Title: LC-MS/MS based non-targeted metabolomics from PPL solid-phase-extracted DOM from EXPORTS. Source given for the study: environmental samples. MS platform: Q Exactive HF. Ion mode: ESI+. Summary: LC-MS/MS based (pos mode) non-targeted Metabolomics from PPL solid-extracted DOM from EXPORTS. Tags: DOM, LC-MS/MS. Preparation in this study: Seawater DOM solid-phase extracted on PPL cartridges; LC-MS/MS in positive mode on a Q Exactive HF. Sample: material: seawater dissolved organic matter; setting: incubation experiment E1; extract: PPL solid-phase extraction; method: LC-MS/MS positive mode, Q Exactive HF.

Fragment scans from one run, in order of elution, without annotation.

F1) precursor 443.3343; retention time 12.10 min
s (above 33% of base peak): 443.3361
m (8-33%): 185.0291, 303.3318
w (below 8%): 74.0970, 171.0138

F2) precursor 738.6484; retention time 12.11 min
s (above 33% of base peak): 74.0970, 457.3767, 738.6490
m (8-33%): 303.3287
w (below 8%): 57.0707, 82.0702, 131.1651, 430.7959, 479.2368, 538.8198, 548.3254

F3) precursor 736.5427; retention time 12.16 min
s (above 33% of base peak): 74.0970
m (8-33%): 57.0705, 357.1469, 551.3267
w (below 8%): 65.9610, 67.0267, 157.1461, 383.1402, 425.1310, 495.2653, 579.1949, 695.1920

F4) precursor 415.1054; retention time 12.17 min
s (above 33% of base peak): 357.1467
m (8-33%): 80.9484
w (below 8%): 82.9452, 109.0284, 165.9279, 303.3309, 357.1850, 357.1981, 398.1731

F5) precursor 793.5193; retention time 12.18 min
s (above 33% of base peak): 74.0970, 335.1650
m (8-33%): 335.2084, 357.1461, 376.1912
w (below 8%): 92.9238, 93.9925, 128.9801, 198.9750, 224.2616, 267.7402, 329.7433

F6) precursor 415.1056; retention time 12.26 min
s (above 33% of base peak): 357.1467
m (8-33%): 80.9484
w (below 8%): 303.3197

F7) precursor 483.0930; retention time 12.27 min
s (above 33% of base peak): 216.9794, 357.1466
m (8-33%): 80.9484, 303.3333
w (below 8%): 64.9779, 65.9216, 93.0919

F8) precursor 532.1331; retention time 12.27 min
s (above 33% of base peak): 357.1468
m (8-33%): 74.0971
w (below 8%): 62.9820, 64.0652, 129.9880, 224.2755, 285.2385, 375.2200

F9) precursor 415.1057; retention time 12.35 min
s (above 33% of base peak): 357.1470
m (8-33%): 80.9485
w (below 8%): 82.9453, 301.8691, 303.3307, 313.7572, 357.1006, 382.7787, 398.1738

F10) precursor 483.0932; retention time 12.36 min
s (above 33% of base peak): 357.1476
m (8-33%): 80.9482, 221.1663, 221.1865
w (below 8%): 108.0479, 173.1448, 303.3107, 374.2347

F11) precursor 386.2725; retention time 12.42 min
s (above 33% of base peak): 74.0970
m (8-33%): 57.0705
w (below 8%): 66.9985, 210.9348

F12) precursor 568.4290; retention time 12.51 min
s (above 33% of base peak): 74.0971
m (8-33%): 90.9773
w (below 8%): 191.7842, 303.3097, 303.3446, 331.2609

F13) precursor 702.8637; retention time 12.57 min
s (above 33% of base peak): 90.9771, 158.9640, 226.9514
m (8-33%): 129.9877, 221.1682, 371.1632
w (below 8%): 81.0290, 221.1896, 255.9297, 278.2701, 303.3208, 578.7761, 608.6620

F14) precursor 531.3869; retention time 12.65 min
s (above 33% of base peak): 531.3873
w (below 8%): 51.9386, 74.0973, 90.8643, 90.9770, 102.0370, 141.0524, 303.3180

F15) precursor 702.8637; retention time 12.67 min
s (above 33% of base peak): 90.9770, 158.9641, 226.9516
m (8-33%): 129.9873, 371.1619
w (below 8%): 80.9485, 128.9353, 162.8255, 180.9689, 347.6575, 362.9279, 531.6562, 698.5743

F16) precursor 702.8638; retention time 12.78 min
s (above 33% of base peak): 90.9772, 158.9642, 226.9516
m (8-33%): 129.9878, 217.0918, 303.3312, 371.1611
w (below 8%): 73.0130, 80.9479, 133.0856, 160.9118, 285.8123, 362.9227, 397.0900

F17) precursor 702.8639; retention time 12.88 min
s (above 33% of base peak): 90.9771, 158.9642, 226.9516
m (8-33%): 129.9874, 371.1635
w (below 8%): 258.1774, 265.9620, 303.3111, 303.3425, 435.8517

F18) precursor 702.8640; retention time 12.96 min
s (above 33% of base peak): 90.9772, 158.9644, 226.9516
m (8-33%): 129.9877, 303.3314, 371.1623
w (below 8%): 80.9483, 89.0604, 265.9615, 294.9406, 439.1512, 688.1721

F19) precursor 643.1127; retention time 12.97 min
s (above 33% of base peak): 371.1627
m (8-33%): 90.9771, 217.9950, 439.1497
w (below 8%): 74.0968, 79.9176, 114.0133, 217.9693, 258.9604, 303.3199, 412.1891, 454.1912, 518.7993, 531.6186

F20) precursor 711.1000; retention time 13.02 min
s (above 33% of base peak): 371.1627
m (8-33%): 217.0873, 439.1485
w (below 8%): 90.9771, 151.1864, 153.9583, 217.1130, 220.8946, 303.3377, 371.2164, 399.9177, 412.1909, 569.9101, 666.1485

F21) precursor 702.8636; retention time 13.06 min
s (above 33% of base peak): 90.9771, 158.9641, 226.9514
m (8-33%): 129.9876, 371.1613
w (below 8%): 60.9793, 74.0975, 159.8779, 176.0639, 265.9612, 303.3329, 362.9265, 373.1629

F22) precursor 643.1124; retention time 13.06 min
s (above 33% of base peak): 371.1628
m (8-33%): 217.8171, 439.1481
w (below 8%): 51.9799, 74.0971, 90.9771, 158.9646, 261.2312, 303.3258, 374.7539, 412.1883

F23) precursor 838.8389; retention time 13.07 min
s (above 33% of base peak): 90.9771, 158.9642, 226.9516
m (8-33%): 129.9878, 303.3346, 362.9258, 371.1620
w (below 8%): 111.0418, 161.1569, 361.0003, 736.0588

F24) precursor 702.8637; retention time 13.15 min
s (above 33% of base peak): 90.9771, 158.9642, 226.9513
m (8-33%): 129.9879, 371.1616
w (below 8%): 61.9339, 89.0601, 294.9419, 303.3348, 431.1164, 464.3655, 644.7291

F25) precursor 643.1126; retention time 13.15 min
s (above 33% of base peak): 371.1624
m (8-33%): 90.9771, 439.1516
w (below 8%): 74.0971, 155.8928, 158.9643, 224.2728, 246.2343, 293.1716, 371.1062, 371.2162, 412.1881, 547.3206

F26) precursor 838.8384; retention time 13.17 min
s (above 33% of base peak): 90.9771, 158.9640, 226.9514
m (8-33%): 129.9881, 217.1060, 362.9263, 371.1624
w (below 8%): 58.9536, 213.8631, 226.9760, 265.9612, 294.9385, 303.3310, 363.3762, 430.9140

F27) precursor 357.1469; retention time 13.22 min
s (above 33% of base peak): 357.1466
m (8-33%): 303.3404
w (below 8%): 65.0696, 157.9147, 189.1068

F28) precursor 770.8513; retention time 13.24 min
s (above 33% of base peak): 90.9771, 158.9643, 226.9514
m (8-33%): 129.9877, 362.9265, 371.1613
w (below 8%): 74.0972, 82.9707, 82.9775, 98.9616, 233.1006, 265.9644, 397.8976

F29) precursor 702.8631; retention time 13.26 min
s (above 33% of base peak): 90.9771, 158.9641, 226.9514
m (8-33%): 129.9879, 371.1659
w (below 8%): 82.9814, 153.9417, 226.9259, 226.9725, 303.3276, 304.9695, 362.9271, 439.1482

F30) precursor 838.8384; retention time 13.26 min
s (above 33% of base peak): 90.9771, 158.9640, 226.9514
m (8-33%): 129.9875, 217.8188, 303.3360, 362.9264, 371.1616
w (below 8%): 70.0370, 108.0576, 148.1819, 222.2683, 265.9615, 294.9394, 399.9782, 430.9104, 439.9656

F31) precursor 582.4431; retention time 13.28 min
s (above 33% of base peak): 74.0971, 216.7914
m (8-33%): 303.3347
w (below 8%): 56.0428, 222.0253, 431.8582

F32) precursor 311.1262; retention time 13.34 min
s (above 33% of base peak): 142.9387, 311.1264
m (8-33%): 217.2261
w (below 8%): 94.0362, 111.8862, 184.8893, 189.9693, 216.8647, 221.0529, 303.3364

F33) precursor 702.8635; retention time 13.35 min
s (above 33% of base peak): 90.9771, 158.9642, 226.9515
m (8-33%): 129.9877, 371.1640
w (below 8%): 129.9781, 226.9260, 265.9614, 296.2126, 303.3261, 362.9286, 390.1017, 439.1530, 489.1156, 500.5818

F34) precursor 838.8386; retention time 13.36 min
s (above 33% of base peak): 90.9772, 158.9643, 226.9516
m (8-33%): 129.9879, 218.0870, 218.1127, 362.9262, 371.1628
w (below 8%): 82.9455, 201.2006, 262.2485, 265.9640, 294.9436, 303.3232, 374.0918, 446.7086

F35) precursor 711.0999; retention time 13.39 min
s (above 33% of base peak): 371.1624
m (8-33%): 439.1498
w (below 8%): 62.8900, 90.9771, 92.9510, 156.1741, 245.1175, 303.3315, 311.1271, 667.7104

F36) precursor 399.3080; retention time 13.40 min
s (above 33% of base peak): 399.3094
m (8-33%): 303.3270
w (below 8%): 79.9045, 102.1336, 214.9382

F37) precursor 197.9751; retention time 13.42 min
s (above 33% of base peak): 62.9824, 129.9877, 142.1591
m (8-33%): 85.9983, 90.9772
w (below 8%): 57.0706, 73.9866, 78.0592, 95.9404, 153.1529

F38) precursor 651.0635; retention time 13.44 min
s (above 33% of base peak): 311.1258
m (8-33%): 90.9771, 142.9388, 379.1135
w (below 8%): 59.8899, 74.0969, 96.1330, 147.1540, 158.9641, 174.1766, 226.9518, 498.1512

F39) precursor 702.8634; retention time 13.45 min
s (above 33% of base peak): 90.9772, 158.9642, 226.9517
m (8-33%): 129.9880, 217.2271, 371.1637
w (below 8%): 80.9482, 195.8955, 217.2022, 226.9262, 303.3371, 340.2538, 362.9267

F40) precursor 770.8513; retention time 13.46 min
s (above 33% of base peak): 90.9772, 158.9641, 226.9516
m (8-33%): 129.9878, 362.9256, 371.1629
w (below 8%): 74.0969, 224.2709, 231.0589, 265.9611, 294.9396, 372.1667, 439.1448

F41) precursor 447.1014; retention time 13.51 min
s (above 33% of base peak): 142.9389, 311.1260
m (8-33%): 90.9772, 218.7504
w (below 8%): 88.1051, 124.0976, 311.1652, 401.6903

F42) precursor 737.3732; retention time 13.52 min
s (above 33% of base peak): 737.3727
m (8-33%): 74.0972, 617.4243
w (below 8%): 224.2712, 348.0633

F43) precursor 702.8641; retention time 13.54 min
s (above 33% of base peak): 90.9772, 158.9642, 226.9516
m (8-33%): 129.9877, 371.1637
w (below 8%): 65.0600, 74.0969, 74.1015, 217.9016, 224.2727, 226.9262, 294.9418, 362.9248, 373.1623, 375.3680, 439.1451

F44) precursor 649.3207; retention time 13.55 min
s (above 33% of base peak): 649.3217
m (8-33%): 529.3721
w (below 8%): 131.1426, 142.9382, 303.3328, 601.9930

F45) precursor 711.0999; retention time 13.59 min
s (above 33% of base peak): 371.1630
m (8-33%): 217.8315, 439.1511
w (below 8%): 90.9770, 96.1099, 158.9642, 338.7077, 366.2636, 371.2168, 383.1129, 412.1874, 432.9160, 589.1204, 628.0419, 697.3262

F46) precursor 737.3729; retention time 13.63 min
s (above 33% of base peak): 737.3724
m (8-33%): 74.0970, 617.4246
w (below 8%): 57.0706, 67.9931, 75.1004, 81.9287, 195.0607, 218.8190, 303.3259, 582.9553

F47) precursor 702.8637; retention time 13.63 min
s (above 33% of base peak): 90.9771, 158.9642, 226.9515
m (8-33%): 371.1617
w (below 8%): 69.9039, 89.8989, 90.9158, 107.9515, 129.9880, 215.2401, 265.9613, 273.8748, 294.9402, 303.3211, 356.1749, 362.9263, 557.6847, 659.7783

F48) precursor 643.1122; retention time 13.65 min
s (above 33% of base peak): 371.1628
m (8-33%): 90.9770, 216.7879, 439.1490
w (below 8%): 74.0967, 84.9970, 90.0770, 158.9640, 303.3364, 304.1665, 368.2949, 371.2422, 412.1865, 441.2055, 543.7119, 588.8297

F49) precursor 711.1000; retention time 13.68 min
s (above 33% of base peak): 371.1624
m (8-33%): 90.9770, 439.1500
w (below 8%): 158.9654, 202.2292, 224.2859, 412.1876, 507.1350

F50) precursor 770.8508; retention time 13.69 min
s (above 33% of base peak): 90.9771, 158.9641, 226.9515
m (8-33%): 129.9875, 217.8253, 362.9250, 371.1612
w (below 8%): 80.9483, 106.1039, 110.8547, 146.9502, 226.9262, 265.9612, 294.9373, 303.3293, 355.1511

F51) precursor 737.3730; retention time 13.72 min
s (above 33% of base peak): 74.0970, 737.3734
m (8-33%): 303.3245, 617.4195
w (below 8%): 75.1005, 81.9279, 90.9774, 204.9943, 302.2187, 486.3017, 552.3331
